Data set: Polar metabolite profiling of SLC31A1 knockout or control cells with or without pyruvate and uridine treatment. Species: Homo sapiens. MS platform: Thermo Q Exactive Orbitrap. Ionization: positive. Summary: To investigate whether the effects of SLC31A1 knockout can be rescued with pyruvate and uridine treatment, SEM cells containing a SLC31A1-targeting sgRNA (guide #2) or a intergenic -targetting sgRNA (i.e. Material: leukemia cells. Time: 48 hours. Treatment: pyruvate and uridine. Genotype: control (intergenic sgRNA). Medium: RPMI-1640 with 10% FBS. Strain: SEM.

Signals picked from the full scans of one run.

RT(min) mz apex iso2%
5.36 415.097 1.2e6 4
5.36 438.058 4.8e5 -
5.39 139.119 7.6e6 -
5.41 301.048 2.2e6 5
5.49 127.061 5.4e5 -
5.59 204.123 1.9e6 -
5.59 263.076 1.7e6 -
5.61 245.065 7.8e5 -
5.69 283.038 5.5e5 7
5.71 118.086 1.7e7 -
5.74 231.097 1.6e6 -
5.74 167.081 9.4e5 -
5.76 86.096 2.3e6 -
5.78 139.119 9.3e6 -
5.78 132.102 9.3e6 1
5.78 92.110 1.5e6 -
5.88 156.072 1.6e6 -
5.93 90.055 4.0e5 -
5.96 171.149 9.4e5 -
6.01 102.055 2.1e7 -
6.01 119.081 6.1e5 -
6.01 84.044 6.0e5 -
6.01 138.076 5.6e5 -
6.01 516.037 5.1e5 -
6.10 203.103 8.0e6 15
6.10 188.070 1.7e6 -
6.13 156.072 7.5e6 -
6.15 138.049 2.5e6 -
6.15 133.032 1.3e6 -
6.15 86.096 7.0e5 -
6.18 102.055 2.3e7 1
6.18 150.058 3.0e6 -
6.18 143.081 1.2e6 -
6.25 83.060 1.2e6 -
6.30 139.119 2.0e6 -
6.30 184.108 1.0e6 -
6.30 159.076 6.0e5 -
6.32 141.066 7.3e5 -
6.37 232.081 1.1e6 -
6.37 418.960 1.0e6 11
6.40 814.928 1.2e6 21
6.40 214.071 9.9e5 -
6.40 119.081 9.1e5 -
6.52 134.081 1.4e6 -
6.65 202.119 7.9e5 -
6.70 186.095 6.1e5 -
6.70 445.977 4.1e5 -
6.72 74.096 5.5e5 -
6.77 158.154 1.1e6 -
6.77 166.097 6.6e5 -
6.80 120.065 3.2e7 1
6.80 203.139 8.0e5 -
6.80 103.039 4.4e5 -
6.82 84.044 7.7e5 -
6.85 244.079 5.2e5 -
6.85 129.102 4.5e5 -
6.90 165.051 9.0e5 14
6.92 222.097 5.4e6 2
6.92 219.097 4.4e5 -
6.95 230.186 7.1e5 -
6.95 287.087 5.0e5 -
6.97 245.076 6.5e5 -
7.00 124.100 2.3e6 -
7.00 117.074 1.9e6 -
7.02 358.123 5.9e5 -
7.02 282.083 4.0e5 -
7.05 257.077 8.8e6 1
7.05 170.092 2.0e6 -
7.05 167.081 1.8e6 -
7.05 303.081 1.3e6 14
7.05 276.071 1.3e6 11
7.05 139.050 9.0e5 -
7.05 157.061 8.2e5 -
7.05 387.102 6.3e5 -
7.05 213.087 5.7e5 -
7.05 124.063 5.0e5 -
7.05 130.050 5.0e5 -
7.05 273.072 4.2e5 -
7.07 275.087 7.2e6 2
7.07 202.071 1.8e6 -
7.07 77.091 6.4e5 -
7.07 124.087 4.9e5 -
7.10 116.071 7.3e7 -
7.10 184.060 1.3e6 -
7.10 139.123 6.6e5 -
7.12 70.065 1.8e6 -
7.12 322.076 5.7e5 -
7.15 378.138 6.4e6 3
7.15 121.081 4.6e5 -
7.17 263.076 4.3e7 2
7.17 122.084 1.4e7 -
7.17 245.065 1.4e7 2
7.17 384.152 1.1e6 -
7.17 115.039 9.4e5 -
7.17 75.075 6.8e5 -
7.17 116.075 5.4e5 -
7.17 234.097 4.5e5 -
7.20 221.113 2.1e6 -
7.20 382.133 1.8e6 -
7.20 285.057 1.5e6 -
7.20 308.133 6.1e5 -
7.20 197.044 5.2e5 -
7.22 390.119 5.7e5 -
7.22 321.128 5.3e5 -
7.25 139.123 7.9e5 -
7.27 136.076 2.0e6 -
7.27 115.039 7.7e5 -
7.27 230.066 6.7e5 -
7.27 150.076 5.1e5 -
7.30 444.148 6.4e5 -
7.30 227.055 6.2e5 -
7.32 192.108 9.4e6 -
7.32 182.081 7.1e6 -
7.32 145.099 2.1e6 -
7.32 174.085 2.0e6 -
7.32 165.054 1.8e6 -
7.32 454.176 8.7e5 -
7.32 130.067 8.2e5 -
7.32 262.092 7.8e5 -
7.32 127.076 5.3e5 -
7.32 123.044 5.2e5 -
7.32 191.105 5.0e5 -
7.32 156.074 4.8e5 -
7.32 187.071 4.4e5 -
7.35 256.093 1.3e7 -
7.35 190.035 4.2e5 -
7.37 212.103 1.2e6 -
7.40 189.087 1.9e6 -
7.40 171.076 9.1e5 15
7.40 225.072 4.5e5 -
7.45 217.082 6.4e5 -
7.52 230.027 4.8e5 -
7.57 280.102 4.8e5 -
7.62 162.112 3.8e6 -
7.62 156.029 1.3e6 -
7.67 274.103 2.5e6 4
7.67 201.087 8.3e5 -
7.67 230.113 4.4e5 -
7.70 146.118 2.3e6 -
7.70 351.042 4.6e5 -
7.72 329.060 9.8e5 5
7.75 252.108 8.3e5 -
7.77 292.113 4.7e5 -
7.77 173.092 4.0e5 -
7.80 249.108 2.7e6 -
7.80 375.090 8.5e5 -
7.82 248.076 5.3e5 -
7.85 175.108 1.2e6 -
7.87 203.066 6.5e6 1
7.87 137.035 8.6e5 -
7.90 185.056 2.3e6 -
7.90 167.045 1.0e6 -
7.90 276.071 8.7e5 -
7.92 166.053 5.0e6 5
7.92 214.071 2.2e6 -
7.92 247.092 1.2e6 -
7.92 198.089 7.3e5 -
7.92 172.067 7.3e5 -
7.92 243.047 6.7e5 -
7.95 215.055 1.1e6 -
7.97 192.043 5.3e5 -
7.97 319.004 4.6e5 -
8.00 232.081 4.2e6 -
8.00 323.011 1.3e6 8
8.00 472.109 7.4e5 -
8.00 303.048 5.2e5 -
8.00 298.093 4.2e5 -
8.00 167.034 4.1e5 -
8.02 192.059 5.1e5 -
8.04 247.057 3.7e6 3
8.04 438.099 1.1e6 -
8.04 155.045 1.0e6 -
8.04 357.080 1.0e6 -
8.04 717.055 7.8e5 -
8.04 269.039 7.2e5 -
8.04 392.117 4.9e5 -
8.07 192.050 7.5e7 1
8.07 212.095 2.6e6 5
8.07 713.061 1.6e6 82
8.07 711.064 1.3e6 -
8.07 397.072 1.1e6 -
8.07 217.082 8.8e5 -
8.07 202.035 8.7e5 -
8.07 709.067 6.7e5 -
8.07 130.050 6.5e5 -
8.07 338.049 5.4e5 -
8.07 173.056 5.2e5 -
8.07 244.081 4.9e5 -
8.07 210.061 4.2e5 -
8.09 250.092 5.2e6 2
8.09 102.055 2.3e6 -
8.09 294.081 1.7e6 -
8.09 236.076 1.3e6 13
8.09 191.066 8.0e5 -
8.09 266.087 6.6e5 -
8.09 164.055 5.1e5 -
8.12 174.040 1.1e6 -
8.12 235.092 6.8e5 -
8.12 171.113 6.1e5 -
8.12 220.081 6.0e5 -
